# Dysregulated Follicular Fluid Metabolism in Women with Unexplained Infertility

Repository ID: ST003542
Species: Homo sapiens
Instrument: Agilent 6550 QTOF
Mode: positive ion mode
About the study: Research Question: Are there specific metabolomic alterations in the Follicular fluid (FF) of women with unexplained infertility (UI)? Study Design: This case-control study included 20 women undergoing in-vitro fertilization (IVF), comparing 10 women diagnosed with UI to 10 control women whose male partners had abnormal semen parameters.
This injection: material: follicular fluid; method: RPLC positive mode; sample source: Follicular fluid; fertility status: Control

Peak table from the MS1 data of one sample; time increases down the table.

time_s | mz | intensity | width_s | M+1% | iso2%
1308 | 117.990 | 7.0e2 | 54 | - | -
1308 | 132.063 | 6.1e2 | 16 | - | -
1308 | 312.321 | 3.9e2 | 23 | - | -
1308 | 429.366 | 3.8e2 | 22 | - | -
1308 | 385.340 | 2.8e2 | 15 | - | -
1308 | 351.201 | 2.7e2 | 7 | - | -
1311 | 172.014 | 1.5e3 | 87 | - | -
1311 | 117.069 | 7.4e2 | 16 | - | -
1311 | 141.099 | 5.6e2 | 43 | - | -
1312 | 159.042 | 1.1e3 | 72 | - | -
1312 | 144.994 | 8.6e2 | 12 | - | -
1312 | 153.063 | 7.2e2 | 18 | - | -
1312 | 143.079 | 6.7e2 | 24 | - | -
1312 | 189.064 | 5.8e2 | 29 | - | -
1312 | 362.696 | 5.2e2 | 23 | - | -
1312 | 164.067 | 5.0e2 | 17 | - | -
1312 | 175.111 | 4.9e2 | 6 | - | -
1312 | 213.072 | 4.6e2 | 49 | - | -
1312 | 238.100 | 4.4e2 | 13 | - | -
1312 | 482.630 | 4.3e2 | 26 | - | -
1313 | 215.086 | 9.4e2 | 54 | - | -
1314 | 221.076 | 5.4e2 | 19 | - | -
1314 | 191.102 | 4.8e2 | 41 | - | -
1314 | 211.089 | 4.5e2 | 18 | - | -
1314 | 167.140 | 4.4e2 | 48 | - | -
1314 | 102.126 | 4.1e2 | 16 | - | -
1314 | 229.009 | 3.4e2 | 19 | - | -
1314 | 319.118 | 3.1e2 | 7 | - | -
1317 | 161.068 | 7.1e2 | 26 | - | -
1317 | 158.015 | 6.6e2 | 15 | - | -
1317 | 179.140 | 4.6e2 | 38 | - | -
1317 | 183.911 | 4.2e2 | 62 | - | -
1317 | 230.097 | 4.0e2 | 15 | - | -
1317 | 147.980 | 3.8e2 | 13 | - | -
1317 | 536.569 | 3.7e2 | 19 | - | -
1318 | 178.068 | 1.2e3 | 143 | - | -
1318 | 141.036 | 8.2e2 | 32 | - | -
1318 | 159.064 | 7.3e2 | 20 | - | -
1318 | 100.050 | 7.0e2 | 46 | - | -
1318 | 126.062 | 5.0e2 | 12 | - | -
1318 | 115.036 | 4.4e2 | 7 | - | -
1318 | 194.856 | 4.0e2 | 22 | - | -
1318 | 285.294 | 3.6e2 | 19 | - | -
1318 | 255.155 | 3.6e2 | 35 | - | -
1318 | 480.610 | 2.7e2 | 7 | - | -
1319 | 120.088 | 1.1e3 | 37 | - | -
1319 | 140.067 | 1.0e3 | 20 | - | -
1319 | 161.054 | 9.8e2 | 12 | - | -
1319 | 239.013 | 6.2e2 | 17 | - | -
1319 | 234.076 | 5.1e2 | 31 | - | -
1319 | 345.019 | 4.9e2 | 39 | - | -
1319 | 100.531 | 4.9e2 | 21 | - | -
1319 | 312.753 | 4.1e2 | 18 | - | -
1319 | 145.131 | 3.5e2 | 23 | - | -
1319 | 128.106 | 3.2e2 | 11 | - | -
1319 | 334.907 | 2.9e2 | 19 | - | -
1320 | 165.052 | 1.0e3 | 37 | - | -
1320 | 179.103 | 6.1e2 | 160 | - | -
1320 | 284.932 | 4.5e2 | 69 | - | -
1320 | 154.130 | 4.3e2 | 10 | - | -
1320 | 102.968 | 4.1e2 | 20 | - | -
1320 | 236.066 | 4.1e2 | 7 | - | -
1320 | 478.612 | 3.8e2 | 15 | - | -
1321 | 283.260 | 5.9e2 | 134 | - | -
1321 | 207.135 | 5.0e2 | 30 | - | -
1321 | 262.927 | 3.6e2 | 10 | - | -
1321 | 174.951 | 3.5e2 | 17 | - | -
1321 | 190.123 | 3.5e2 | 19 | - | -
1321 | 258.926 | 3.5e2 | 12 | - | -
1321 | 198.052 | 3.3e2 | 15 | - | -
1321 | 430.688 | 3.1e2 | 13 | - | -
1321 | 196.861 | 3.0e2 | 14 | - | -
1324 | 144.979 | 6.6e2 | 54 | - | -
1324 | 188.088 | 5.1e2 | 22 | - | -
1324 | 282.078 | 4.2e2 | 17 | - | -
1324 | 252.105 | 4.1e2 | 14 | - | -
1324 | 369.084 | 3.5e2 | 12 | - | -
1325 | 189.032 | 1.2e3 | 55 | - | -
1325 | 189.018 | 1.0e3 | 34 | - | -
1325 | 476.614 | 3.1e2 | 13 | - | -
1327 | 171.980 | 6.1e2 | 22 | - | -
1327 | 297.997 | 3.5e2 | 12 | - | -
1327 | 177.124 | 3.5e2 | 17 | - | -
1327 | 357.056 | 3.2e2 | 18 | - | -
1330 | 126.055 | 7.9e2 | 59 | - | -
1330 | 181.081 | 7.8e2 | 78 | - | -
1330 | 157.130 | 5.7e2 | 41 | - | -
1330 | 182.077 | 5.0e2 | 23 | - | -
1330 | 131.981 | 4.9e2 | 14 | - | -
1330 | 129.068 | 4.3e2 | 32 | - | -
1330 | 147.946 | 3.5e2 | 22 | - | -
1330 | 150.088 | 3.5e2 | 40 | - | -
1330 | 229.011 | 3.2e2 | 16 | - | -
1330 | 383.325 | 2.8e2 | 14 | - | -
1331 | 173.010 | 7.4e2 | 7 | - | -
1331 | 131.012 | 6.0e2 | 51 | - | -
1331 | 195.097 | 5.8e2 | 32 | - | -
1331 | 282.275 | 4.9e2 | 26 | - | -
1331 | 286.930 | 4.1e2 | 40 | - | -
1331 | 334.018 | 3.8e2 | 55 | - | -
1331 | 256.816 | 3.7e2 | 22 | - | -
1331 | 320.968 | 3.5e2 | 19 | - | -
1332 | 130.061 | 7.4e2 | 26 | - | -
1332 | 158.017 | 5.6e2 | 11 | - | -
1332 | 248.982 | 3.1e2 | 4 | - | -
1333 | 150.054 | 8.1e2 | 177 | - | -
1333 | 204.885 | 4.8e2 | 17 | - | -
1333 | 253.212 | 4.2e2 | 19 | - | -
1333 | 297.238 | 3.3e2 | 28 | - | -
1334 | 192.013 | 9.4e2 | 13 | - | -
1334 | 120.100 | 5.2e2 | 15 | - | -
1334 | 281.088 | 4.7e2 | 15 | - | -
1334 | 172.954 | 3.9e2 | 15 | - | -
1334 | 313.269 | 3.8e2 | 11 | - | -
1334 | 482.632 | 3.8e2 | 16 | - | -
1334 | 216.023 | 3.0e2 | 14 | - | -
1334 | 236.126 | 2.7e2 | 12 | - | -
1335 | 165.063 | 6.9e2 | 13 | - | -
1335 | 138.961 | 5.8e2 | 48 | - | -
1335 | 197.114 | 4.8e2 | 28 | - | -
1335 | 275.977 | 4.1e2 | 30 | - | -
1335 | 211.129 | 4.1e2 | 14 | - | -
1335 | 149.997 | 4.1e2 | 37 | - | -
1335 | 194.856 | 3.9e2 | 8 | - | -
1338 | 239.013 | 6.1e2 | 12 | - | -
1338 | 231.082 | 5.8e2 | 29 | - | -
1338 | 234.076 | 4.7e2 | 34 | - | -
1341 | 147.052 | 1.4e3 | 22 | - | -
1341 | 159.067 | 5.8e2 | 16 | - | -
1341 | 300.828 | 3.9e2 | 44 | - | -
1341 | 434.853 | 3.6e2 | 34 | - | -
1341 | 652.486 | 3.2e2 | 16 | - | -
1342 | 169.014 | 4.2e2 | 23 | - | -
1342 | 300.961 | 3.8e2 | 37 | - | -
1343 | 237.063 | 6.2e2 | 42 | - | -
1343 | 158.074 | 6.0e2 | 86 | - | -
1343 | 140.989 | 4.3e2 | 12 | - | -
1343 | 320.895 | 4.0e2 | 47 | - | -
1343 | 297.995 | 3.8e2 | 20 | - | -
1343 | 225.065 | 3.8e2 | 15 | - | -
1343 | 145.999 | 3.4e2 | 7 | - | -
1343 | 150.981 | 3.4e2 | 18 | - | -
1344 | 144.996 | 1.0e3 | 49 | - | -
1344 | 101.078 | 8.0e2 | 47 | - | -
1344 | 111.967 | 4.4e2 | 37 | - | -
1344 | 208.976 | 4.3e2 | 12 | - | -
1344 | 284.933 | 4.3e2 | 11 | - | -
1345 | 199.087 | 8.4e2 | 23 | - | -
1345 | 227.074 | 5.2e2 | 41 | - | -
1345 | 189.063 | 4.7e2 | 15 | - | -
1346 | 172.014 | 1.3e3 | 21 | - | -
1346 | 127.072 | 9.4e2 | 34 | - | -
1346 | 216.966 | 5.6e2 | 103 | - | -
1346 | 282.079 | 5.2e2 | 10 | - | -
1346 | 101.058 | 4.7e2 | 40 | - | -
1346 | 262.927 | 4.5e2 | 29 | - | -
1346 | 255.103 | 4.1e2 | 18 | - | -
1346 | 312.322 | 4.0e2 | 22 | - | -
1346 | 357.056 | 3.8e2 | 20 | - | -
1346 | 422.673 | 2.9e2 | 16 | - | -
1347 | 145.099 | 5.6e2 | 77 | - | -
1347 | 150.089 | 4.1e2 | 10 | - | -
1347 | 253.063 | 4.1e2 | 12 | - | -
1347 | 334.944 | 3.6e2 | 19 | - | -
1347 | 223.128 | 3.2e2 | 9 | - | -
1347 | 225.144 | 2.9e2 | 11 | - | -
1348 | 172.003 | 1.4e3 | 21 | - | -
1348 | 173.012 | 8.1e2 | 24 | - | -
1348 | 126.090 | 4.9e2 | 19 | - | -
1348 | 148.093 | 4.2e2 | 26 | - | -
1348 | 285.054 | 4.2e2 | 33 | - | -
1348 | 594.526 | 3.6e2 | 24 | - | -
1348 | 149.130 | 3.4e2 | 14 | - | -
1352 | 153.062 | 6.1e2 | 19 | - | -
1352 | 101.992 | 5.7e2 | 38 | - | -
1352 | 252.106 | 5.0e2 | 22 | - | -
1352 | 231.051 | 4.6e2 | 9 | - | -
1352 | 117.992 | 4.3e2 | 11 | - | -
1352 | 174.953 | 3.7e2 | 20 | - | -
1352 | 200.161 | 2.8e2 | 9 | - | -
1353 | 164.049 | 5.2e2 | 10 | - | -
1353 | 238.096 | 5.0e2 | 23 | - | -
1353 | 102.946 | 4.6e2 | 44 | - | -
1353 | 230.097 | 4.4e2 | 14 | - | -
1353 | 213.070 | 3.9e2 | 12 | - | -
1353 | 227.076 | 3.8e2 | 4 | - | -
1353 | 253.213 | 3.5e2 | 9 | - | -
1354 | 109.026 | 3.8e2 | 19 | - | -
1355 | 250.981 | 7.7e2 | 30 | - | -
1355 | 478.612 | 5.5e2 | 29 | - | -
1355 | 129.969 | 4.5e2 | 22 | - | -
1355 | 184.985 | 3.9e2 | 17 | - | -
1355 | 156.009 | 3.4e2 | 10 | - | -
1355 | 314.772 | 2.9e2 | 6 | - | -
1356 | 192.014 | 1.0e3 | 32 | - | -
1356 | 134.079 | 6.2e2 | 14 | - | -
1356 | 144.040 | 5.4e2 | 10 | - | -
1356 | 275.007 | 4.6e2 | 18 | - | -
1356 | 282.275 | 3.4e2 | 10 | - | -
1356 | 258.965 | 3.1e2 | 32 | - | -
